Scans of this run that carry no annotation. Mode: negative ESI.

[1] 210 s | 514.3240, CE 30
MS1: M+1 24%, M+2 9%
```text
[186.1257,52]
[339.1997,46]
[470.2930,1000]
[514.3175,71]
[514.3298,172]
```

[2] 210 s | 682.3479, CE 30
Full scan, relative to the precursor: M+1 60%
```text
[59.0132,80]
[201.0219,147]
[371.1847,1000]
[608.3202,256]
```

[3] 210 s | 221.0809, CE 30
```text
[59.0157,1000]
[61.9897,58]
[71.0165,116]
[101.0251,92]
```

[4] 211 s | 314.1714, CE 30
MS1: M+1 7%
```text
[130.0894,227]
[130.0970,453]
[228.1671,1000]
[233.9338,607]
```

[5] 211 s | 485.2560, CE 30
```text
[130.0874,815]
[183.1160,149]
[201.1304,312]
[243.1347,171]
[256.1577,264]
[256.1644,880]
[300.1595,1000]
```

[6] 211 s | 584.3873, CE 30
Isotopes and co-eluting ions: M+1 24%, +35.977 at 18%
```text
[510.3479,138]
[510.3603,1000]
[510.3818,138]
```

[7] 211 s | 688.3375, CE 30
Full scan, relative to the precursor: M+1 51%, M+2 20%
```text
[61.9874,1000]
[688.3340,351]
```

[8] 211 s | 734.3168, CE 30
```text
[61.9887,158]
[235.0795,41]
[275.1945,174]
[276.1977,86]
[397.1362,1000]
[398.1407,702]
[415.1478,154]
[416.1494,167]
[673.3655,33]
[674.3384,375]
```

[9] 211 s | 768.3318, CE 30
```text
[606.9970,36]
[724.3160,703]
[768.3426,1000]
```

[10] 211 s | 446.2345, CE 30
```text
[153.0910,1000]
```

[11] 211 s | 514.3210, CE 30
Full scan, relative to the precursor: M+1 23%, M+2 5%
```text
[186.1241,73]
[426.3113,50]
[468.8050,37]
[470.2582,52]
[470.2981,1000]
[514.3221,98]
```

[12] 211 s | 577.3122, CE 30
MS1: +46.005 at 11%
```text
[89.0227,50]
[470.2917,638]
[470.3162,406]
[514.3304,1000]
```

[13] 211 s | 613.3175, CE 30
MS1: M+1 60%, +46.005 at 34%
```text
[569.2886,135]
[613.3212,1000]
```

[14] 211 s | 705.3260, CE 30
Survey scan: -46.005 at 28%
```text
[61.9890,55]
[235.0754,215]
[235.0922,161]
[247.1722,331]
[287.0748,59]
[305.0897,245]
[397.1207,803]
[397.1407,978]
[415.1382,1000]
[645.3102,356]
```

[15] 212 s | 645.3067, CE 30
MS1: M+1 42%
```text
[247.1687,177]
[397.1341,1000]
[415.1498,792]
[485.2509,55]
[601.3268,246]
```

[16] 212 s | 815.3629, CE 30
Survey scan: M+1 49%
```text
[141.0168,562]
[397.1329,677]
[415.1454,126]
[673.3255,107]
[673.3475,481]
[673.3823,107]
[695.2901,652]
[695.3222,760]
[695.3530,543]
[755.3315,736]
[815.3580,1000]
```

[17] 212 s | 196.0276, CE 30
```text
[59.0156,1000]
[79.9581,413]
[80.9670,227]
[136.9950,49]
[154.0182,625]
```

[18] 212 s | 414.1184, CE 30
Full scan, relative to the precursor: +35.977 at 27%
```text
[61.9888,1000]
```

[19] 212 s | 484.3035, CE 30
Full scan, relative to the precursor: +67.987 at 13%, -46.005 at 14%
```text
[484.2932,425]
[484.3107,1000]
```

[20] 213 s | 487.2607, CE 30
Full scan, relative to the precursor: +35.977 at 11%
```text
[201.0225,1000]
```

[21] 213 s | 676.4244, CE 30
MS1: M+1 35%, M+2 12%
```text
[72.9938,210]
[117.0175,145]
[347.2504,250]
[347.2633,1000]
[361.2835,85]
[365.2725,598]
[379.2825,87]
[398.1222,268]
[439.3013,94]
[513.2938,811]
[513.3196,203]
[539.3146,883]
[539.3293,519]
[580.3733,431]
[584.3894,757]
[598.3750,766]
[598.3972,711]
[598.4172,328]
```

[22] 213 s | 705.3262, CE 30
```text
[131.0382,42]
[247.1727,219]
[305.0908,106]
[397.1348,1000]
[415.1461,641]
[645.3233,307]
```

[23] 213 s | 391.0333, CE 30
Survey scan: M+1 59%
```text
[59.0153,472]
[111.0095,341]
[112.9891,206]
[130.0874,74]
[143.0012,386]
[173.0086,255]
[199.0076,456]
[217.0205,1000]
```

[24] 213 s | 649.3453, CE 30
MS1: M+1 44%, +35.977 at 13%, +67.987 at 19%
```text
[251.1994,563]
[397.1287,1000]
[397.1428,625]
[397.1680,250]
[415.1438,341]
[619.3038,156]
[649.3427,853]
```

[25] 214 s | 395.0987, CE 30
```text
[59.0152,155]
[127.0492,116]
[145.0197,169]
[145.0617,278]
[146.0613,125]
[158.0927,177]
[164.0721,122]
[165.0727,106]
[175.0383,109]
[203.0849,124]
[214.1069,121]
[215.0880,97]
[216.0366,127]
[218.1027,98]
[223.0829,123]
[232.1166,101]
[247.0627,97]
[263.0610,120]
[274.9389,773]
[289.1367,232]
[292.9482,127]
[303.0568,187]
[316.9518,331]
[334.9673,272]
[335.0820,727]
[350.1378,170]
[351.1380,1000]
[363.0782,134]
```

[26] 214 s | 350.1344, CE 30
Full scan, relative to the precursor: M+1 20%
```text
[61.9868,750]
[158.0944,959]
[172.1111,1000]
```

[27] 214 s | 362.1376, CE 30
```text
[59.0140,415]
[61.9886,116]
[131.0421,786]
[150.0448,240]
[211.9982,1000]
[229.0932,149]
[241.0145,609]
[254.0081,625]
[272.0031,647]
[280.0492,164]
```

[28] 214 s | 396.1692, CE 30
```text
[59.0139,1000]
[59.0229,222]
[60.0189,75]
[61.9890,152]
[146.0591,466]
[165.0746,620]
[275.9343,641]
[275.9488,961]
[293.9424,331]
[317.9427,688]
[336.0908,707]
[352.1362,543]
```

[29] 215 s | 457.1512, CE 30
```text
[59.0135,39]
[61.9902,45]
[164.0709,47]
[217.0006,346]
[265.1475,53]
[288.1289,47]
[306.1430,40]
[350.1358,1000]
[374.9995,63]
[394.1614,83]
```

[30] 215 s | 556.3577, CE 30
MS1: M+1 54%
```text
[482.3278,1000]
```

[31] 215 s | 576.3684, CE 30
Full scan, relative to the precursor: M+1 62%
```text
[336.9753,207]
[498.3770,151]
[502.3324,606]
[517.3507,1000]
```

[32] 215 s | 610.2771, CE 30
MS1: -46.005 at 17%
```text
[436.2847,1000]
[610.2744,742]
```

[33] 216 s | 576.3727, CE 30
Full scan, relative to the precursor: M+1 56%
```text
[421.2504,31]
[421.2768,311]
[502.3054,34]
[502.3357,1000]
[515.9968,137]
[517.3449,976]
[517.3900,69]
```

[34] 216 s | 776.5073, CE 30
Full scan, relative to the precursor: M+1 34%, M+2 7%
```text
[746.3802,12]
[758.3798,5]
[774.0173,6]
[776.5137,1000]
```

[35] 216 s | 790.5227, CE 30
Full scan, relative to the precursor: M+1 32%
```text
[776.5084,24]
[790.5272,1000]
```

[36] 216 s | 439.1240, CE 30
```text
[231.0426,133]
[263.0633,1000]
```

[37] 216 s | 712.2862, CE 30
```text
[61.9880,18]
[712.2859,1000]
```

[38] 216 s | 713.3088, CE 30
```text
[61.9892,444]
[197.0806,395]
[315.1913,1000]
[340.1467,519]
```

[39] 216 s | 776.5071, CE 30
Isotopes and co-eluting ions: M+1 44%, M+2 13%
```text
[776.5101,1000]
```

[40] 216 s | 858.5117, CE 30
```text
[776.4724,68]
[776.5065,1000]
[798.4736,344]
[798.4940,533]
```

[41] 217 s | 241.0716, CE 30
```text
[59.0149,1000]
[61.9906,513]
```

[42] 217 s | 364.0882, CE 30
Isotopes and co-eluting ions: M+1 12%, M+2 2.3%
```text
[61.9884,1000]
[75.0107,73]
[99.0093,31]
[151.0769,33]
[156.0052,130]
[165.0572,46]
[174.0126,47]
[177.0910,77]
[183.0678,36]
[241.0725,305]
[265.0718,90]
```

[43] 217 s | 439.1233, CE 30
```text
[171.0172,55]
[263.0565,1000]
```

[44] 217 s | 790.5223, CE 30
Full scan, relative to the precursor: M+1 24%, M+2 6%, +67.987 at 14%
```text
[790.5281,1000]
[790.7532,12]
```

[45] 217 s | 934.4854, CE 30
```text
[814.4449,68]
[814.5070,284]
[817.3994,46]
[817.4298,387]
[874.4838,1000]
[890.4467,47]
[916.5474,169]
```

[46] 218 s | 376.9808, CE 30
```text
[59.0144,670]
[217.0065,1000]
[276.9436,161]
```

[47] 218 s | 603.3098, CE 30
```text
[559.2848,1000]
```

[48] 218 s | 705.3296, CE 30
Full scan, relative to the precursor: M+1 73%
```text
[59.0180,147]
[119.0358,261]
[247.1673,225]
[289.1786,325]
[397.1377,1000]
[415.1501,97]
[618.3541,238]
[618.3873,356]
[684.9701,250]
```

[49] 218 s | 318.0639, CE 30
```text
[59.0137,384]
[61.9894,146]
[79.9595,117]
[115.0784,220]
[134.0405,58]
[149.0603,114]
[149.0728,38]
[159.0232,47]
[160.0179,197]
[164.0713,48]
[165.0582,80]
[173.0115,49]
[178.0841,166]
[184.0159,51]
[193.0484,121]
[194.9108,52]
[216.9979,110]
[218.0030,92]
[229.0254,226]
[238.1064,77]
[244.0282,1000]
[245.0100,127]
[247.0095,78]
[257.9906,260]
[258.0380,90]
[258.0631,80]
```

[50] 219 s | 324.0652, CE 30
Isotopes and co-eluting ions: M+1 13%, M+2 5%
```text
[57.9764,276]
[78.0340,229]
[113.0157,386]
[122.0540,172]
[124.0113,115]
[124.0397,635]
[136.0407,242]
[139.0347,887]
[143.0336,186]
[150.0645,191]
[152.0366,128]
[154.0591,129]
[183.0208,351]
[187.0465,426]
[189.0347,428]
[191.0220,215]
[217.0272,306]
[220.0643,1000]
[232.0538,158]
[296.0668,446]
```

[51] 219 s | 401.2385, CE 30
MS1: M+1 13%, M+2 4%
```text
[59.0151,229]
[88.0428,124]
[357.2080,625]
[357.2213,1000]
```

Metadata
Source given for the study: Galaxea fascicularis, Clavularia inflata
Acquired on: ABI Sciex 6600 TripleTOF
Time: 72 h
Treatment: heat stress (33 °C)
Method: HILIC, negative mode
Material: whole coral holobiont
Sample: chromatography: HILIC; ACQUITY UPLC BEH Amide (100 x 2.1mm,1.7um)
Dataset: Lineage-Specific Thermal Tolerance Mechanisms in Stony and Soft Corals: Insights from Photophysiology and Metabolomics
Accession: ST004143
